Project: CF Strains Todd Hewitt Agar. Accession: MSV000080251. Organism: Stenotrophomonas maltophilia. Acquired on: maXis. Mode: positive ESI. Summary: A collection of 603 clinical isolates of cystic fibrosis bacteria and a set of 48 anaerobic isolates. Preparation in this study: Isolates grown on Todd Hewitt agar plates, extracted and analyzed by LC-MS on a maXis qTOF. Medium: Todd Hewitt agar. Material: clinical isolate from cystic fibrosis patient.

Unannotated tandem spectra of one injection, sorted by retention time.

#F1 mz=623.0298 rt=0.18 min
352.944 51
354.954 33
354.996 54
393.979 45
415.976 100
475.985 57
477.989 55
480.004 50
525.211 62
540.007 92
558.021 62
623.034 60

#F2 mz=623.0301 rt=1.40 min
171.029 38
227.076 35
233.055 30
250.026 34
268.170 31
287.094 40
288.166 34
292.961 38
301.112 35
328.014 36
334.945 35
351.965 30
359.233 35
381.139 38
406.976 39
419.190 30
455.993 42
466.224 30
475.993 30
477.977 30
528.318 28
529.237 28
541.004 39
544.557 28
554.268 34
560.670 44
603.268 33
623.031 100

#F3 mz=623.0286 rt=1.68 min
125.067 62
173.074 89
243.193 59
255.135 57
281.106 59
290.970 82
295.987 73
323.082 66
333.942 55
359.124 95
372.127 57
372.162 74
391.076 62
400.974 72
416.978 55
440.968 61
460.055 57
467.767 57
477.008 68
477.988 63
494.003 59
499.182 57
509.113 67
527.272 70
558.012 72
588.275 61
620.978 100
623.035 94

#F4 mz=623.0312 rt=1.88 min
128.090 31
153.120 32
181.094 38
186.964 34
188.080 30
227.042 32
243.940 30
248.112 41
277.094 46
292.930 40
308.943 33
311.079 36
341.184 28
353.147 37
381.876 30
400.154 28
401.475 36
413.987 28
436.113 39
446.083 32
451.122 41
477.984 29
487.041 34
491.143 28
495.236 33
540.001 55
558.012 30
623.031 100

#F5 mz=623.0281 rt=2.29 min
132.083 34
181.046 44
188.078 50
195.096 41
205.096 39
208.960 37
219.150 41
221.186 35
246.118 38
259.091 37
260.128 43
271.085 34
307.018 36
326.245 43
351.957 59
359.044 36
408.661 46
438.196 38
455.985 35
475.990 83
478.001 60
493.128 39
519.042 48
540.007 100
558.009 72
563.190 48
584.192 35
623.024 43

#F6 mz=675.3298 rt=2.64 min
55.937 5
210.048 4
227.102 8
233.126 7
241.078 5
241.129 7
244.130 9
258.112 4
259.086 8
261.117 4
269.125 5
286.153 6
314.161 4
332.142 11
356.124 5
399.149 4
399.236 5
407.822 4
428.203 4
436.232 4
483.272 4
484.248 5
528.278 6
529.270 5
546.289 5
658.303 12
659.314 5
675.331 100

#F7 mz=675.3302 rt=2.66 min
86.094 6
129.134 6
147.076 13
168.132 6
196.100 7
202.080 6
217.117 8
235.095 10
241.125 10
244.095 6
244.127 18
245.076 8
247.097 7
259.097 6
269.123 8
303.136 7
332.147 22
358.175 8
359.108 6
394.247 6
411.161 6
530.269 6
546.294 6
547.292 8
621.087 7
658.304 9
659.302 7
675.329 100

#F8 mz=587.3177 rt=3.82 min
86.100 19
116.069 11
120.079 15
126.057 13
127.086 45
155.081 82
156.077 11
183.150 68
186.119 21
189.124 19
211.142 61
217.132 18
218.137 17
229.154 56
235.141 15
256.143 11
274.150 11
284.139 21
285.143 16
286.174 100
287.174 21
302.148 29
328.223 13
344.178 13
345.188 16
371.209 17
399.200 18
433.241 11

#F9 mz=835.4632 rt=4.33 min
136.077 52
152.075 20
165.867 18
169.129 18
229.157 73
230.114 26
230.152 20
245.114 18
285.215 21
292.133 33
326.211 19
341.189 18
360.196 30
377.227 19
421.170 51
530.300 22
569.968 19
617.294 24
618.294 19
625.379 41
635.178 19
730.376 31
731.358 27
755.288 19
787.418 23
820.101 21
831.750 19
835.468 100

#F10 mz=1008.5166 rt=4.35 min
173.137 11
261.143 13
325.130 11
328.231 11
360.190 11
369.063 10
383.234 15
394.260 9
517.982 9
553.188 11
596.258 9
643.386 9
685.310 10
703.250 10
780.290 9
827.089 9
845.786 11
852.291 10
892.171 10
970.487 9
980.800 11
989.367 10
989.917 10
994.702 9
1005.525 9
1006.505 9
1006.587 11
1008.520 100

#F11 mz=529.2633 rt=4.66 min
112.064 8
121.101 8
125.071 7
130.067 7
131.055 7
183.151 7
197.123 8
199.124 7
227.115 27
228.121 17
229.153 25
230.160 10
233.132 8
241.184 7
255.112 100
256.116 19
257.116 7
273.130 7
283.109 41
299.100 7
328.885 7
339.167 7
359.044 6
380.162 10
393.300 7
450.270 6
464.688 7
465.254 6

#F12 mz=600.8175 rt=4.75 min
86.096 9
155.085 9
197.076 10
208.802 11
217.134 12
229.154 46
230.155 10
231.113 9
235.147 9
263.141 14
290.112 9
312.159 10
314.034 10
337.219 12
383.228 100
384.233 30
397.122 9
399.194 9
411.229 13
412.229 10
435.146 9
455.261 10
500.252 9
510.849 10
530.291 11
551.284 9
574.289 11
575.283 20

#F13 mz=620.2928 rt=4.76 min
133.832 29
176.963 36
185.174 37
201.121 32
201.146 33
206.164 31
228.104 28
229.157 86
235.116 38
248.152 30
261.119 29
268.166 34
286.137 28
340.138 31
351.993 28
407.657 28
438.948 32
471.190 30
473.467 36
524.204 33
526.003 33
529.181 28
532.653 30
563.256 37
563.742 60
564.776 31
574.278 28
620.287 100

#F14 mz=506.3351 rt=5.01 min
110.070 22
130.998 22
179.144 29
187.144 25
213.165 23
216.118 26
226.085 22
229.135 25
231.141 25
240.963 22
245.131 23
261.107 24
278.061 23
286.182 27
296.678 21
299.100 23
317.993 31
318.951 22
327.165 22
338.136 21
355.070 23
380.681 27
381.133 24
394.990 22
410.956 26
466.199 22
487.288 27
506.334 100

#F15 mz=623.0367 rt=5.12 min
98.060 74
116.073 95
131.002 85
149.014 76
181.057 78
186.965 85
189.086 77
219.151 80
233.070 70
286.976 70
289.955 80
291.938 70
323.211 72
328.119 80
341.159 74
403.019 72
409.229 78
418.946 80
458.126 72
461.242 80
474.832 81
475.998 100
477.986 90
489.947 73
525.075 76
540.005 74
561.188 73
575.314 74

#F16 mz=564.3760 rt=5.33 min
140.069 29
141.016 26
142.949 34
177.051 32
203.097 26
225.106 24
231.204 27
237.109 35
250.004 27
268.923 32
285.926 24
293.996 24
310.147 30
318.979 28
335.044 26
393.013 26
397.257 25
410.102 25
419.275 26
432.485 29
432.791 30
445.106 30
450.314 24
453.936 34
456.974 27
469.971 28
527.209 24
564.379 100

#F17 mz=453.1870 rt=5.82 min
133.067 9
135.079 9
142.994 8
144.890 9
149.011 11
176.979 8
193.139 11
205.991 9
216.103 11
233.073 11
250.979 8
258.147 9
265.141 9
273.986 8
279.907 8
280.057 10
283.129 8
285.110 10
309.926 8
311.044 7
313.992 9
326.877 11
341.235 10
382.059 9
385.201 10
394.173 9
451.516 9
453.188 100

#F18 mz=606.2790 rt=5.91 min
109.105 9
111.118 14
121.104 12
123.081 8
124.082 14
155.008 8
164.003 8
167.067 10
177.162 9
196.087 12
209.107 9
234.977 12
247.239 8
283.036 9
296.027 8
311.258 100
312.266 15
313.269 9
327.032 16
369.123 11
370.025 8
385.018 8
389.129 10
406.992 11
422.901 8
424.059 8
429.035 9
432.191 8

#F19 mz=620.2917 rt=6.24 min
158.918 31
165.003 33
167.016 34
217.072 41
225.933 32
240.179 40
254.928 45
260.959 30
262.999 29
265.118 40
274.933 36
285.933 29
290.936 45
291.934 31
296.986 31
325.272 100
349.180 43
350.872 31
383.261 56
392.745 31
393.967 73
411.040 42
413.971 33
447.184 37
449.689 29
454.207 31
475.967 33
572.808 33

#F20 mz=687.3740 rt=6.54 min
141.163 13
187.141 15
200.952 11
219.059 11
223.953 11
228.134 10
238.258 14
297.103 10
301.139 10
307.210 12
335.152 24
336.161 12
345.080 13
349.011 11
353.163 19
363.098 12
363.155 12
376.894 13
389.168 14
391.159 12
393.108 11
409.188 100
410.188 40
410.685 11
433.192 14
510.265 13
541.264 10
679.378 11

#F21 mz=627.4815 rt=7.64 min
113.062 12
157.124 10
164.918 12
224.114 14
239.121 10
242.004 11
242.289 11
261.088 12
265.258 15
293.080 10
294.143 11
322.158 11
323.251 13
325.236 100
325.302 13
326.237 24
327.235 13
331.227 10
341.130 9
341.243 10
371.162 9
387.230 11
434.062 9
483.076 12
494.242 12
565.307 9
624.373 10
625.330 13

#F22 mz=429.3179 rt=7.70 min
93.068 6
97.072 7
128.061 7
131.003 8
153.071 9
202.033 7
221.041 9
226.007 7
227.135 8
256.139 7
277.144 10
284.131 11
300.267 7
311.281 8
312.891 6
315.015 7
320.678 7
324.331 10
327.078 10
327.330 8
332.889 7
335.218 6
349.139 6
349.232 7
371.171 9
395.195 7
423.425 8
429.319 100

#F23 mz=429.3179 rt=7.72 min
63.995 9
86.097 10
144.891 8
153.067 9
159.084 10
181.070 7
181.156 7
191.004 6
194.104 7
198.189 8
216.876 6
220.967 8
225.109 8
256.862 9
295.085 7
301.119 10
303.185 8
321.213 11
324.324 16
325.323 15
343.218 7
353.193 10
405.930 13
416.419 6
418.315 7
426.472 8
427.316 10
429.317 100

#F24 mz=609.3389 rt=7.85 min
176.071 10
178.018 7
190.035 10
232.015 8
237.100 9
241.216 10
290.042 8
301.136 10
302.055 8
303.223 9
315.001 7
318.217 8
322.237 11
327.237 13
330.229 10
343.889 8
392.710 6
401.226 7
402.900 9
479.165 8
480.271 8
481.025 10
484.861 6
514.822 9
529.315 8
551.282 10
574.977 6
609.341 100

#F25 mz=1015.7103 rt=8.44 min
275.161 3
347.236 3
349.893 3
350.891 3
353.267 3
354.841 3
354.898 3
357.153 5
477.177 3
529.341 3
559.596 3
576.615 4
591.397 3
597.436 3
635.431 4
651.132 3
682.432 3
685.353 4
685.435 100
685.546 3
685.762 3
686.437 68
687.436 13
688.454 7
707.503 3
909.530 3
997.804 3
1015.704 3

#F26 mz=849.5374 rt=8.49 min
87.047 7
188.957 6
192.940 5
203.131 8
247.762 7
261.091 7
264.931 6
268.274 7
293.980 5
321.053 8
350.258 8
353.267 10
367.334 6
376.315 6
435.226 6
457.153 5
465.356 7
466.367 6
505.344 7
516.248 5
517.419 6
519.260 100
520.263 37
521.173 6
521.272 13
522.279 8
807.991 11
847.700 8

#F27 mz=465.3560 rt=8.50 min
90.048 4
95.091 6
101.071 5
135.002 6
144.064 8
149.055 6
153.018 4
189.940 5
192.204 6
212.247 5
214.261 6
231.132 4
257.047 7
265.116 5
306.257 6
311.292 6
325.270 6
331.209 5
352.406 9
353.226 5
353.261 6
368.352 18
368.402 6
369.357 6
375.303 5
385.421 7
430.405 5
465.355 100

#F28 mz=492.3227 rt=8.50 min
83.047 10
147.048 13
167.071 10
185.083 11
187.060 11
201.079 9
218.798 14
238.863 13
251.048 33
252.061 11
267.133 10
269.060 9
307.106 100
308.111 27
321.133 12
353.280 9
363.170 64
363.243 10
364.180 14
364.226 10
365.174 14
389.244 9
418.255 12
419.233 22
421.289 10
438.239 11
470.437 9
472.289 10

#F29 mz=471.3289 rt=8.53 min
95.087 9
140.064 10
157.077 12
165.089 38
173.011 11
179.109 14
182.128 14
209.230 18
239.161 10
251.046 100
256.114 16
269.063 12
274.786 12
284.265 11
307.107 71
312.304 10
325.230 10
329.344 15
357.716 10
363.171 70
368.352 10
368.402 14
389.263 12
426.314 11
427.312 9
468.437 11
469.441 9
471.327 47

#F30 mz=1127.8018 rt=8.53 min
140.069 7
187.103 7
353.268 6
354.262 6
361.003 6
379.020 7
384.695 6
415.174 6
419.226 8
465.355 100
466.357 42
467.204 10
467.358 12
468.993 7
471.234 5
497.287 6
526.027 6
545.314 8
601.368 6
639.423 9
670.310 7
679.417 6
679.513 6
680.434 8
680.480 6
695.500 5
793.886 5
884.461 7
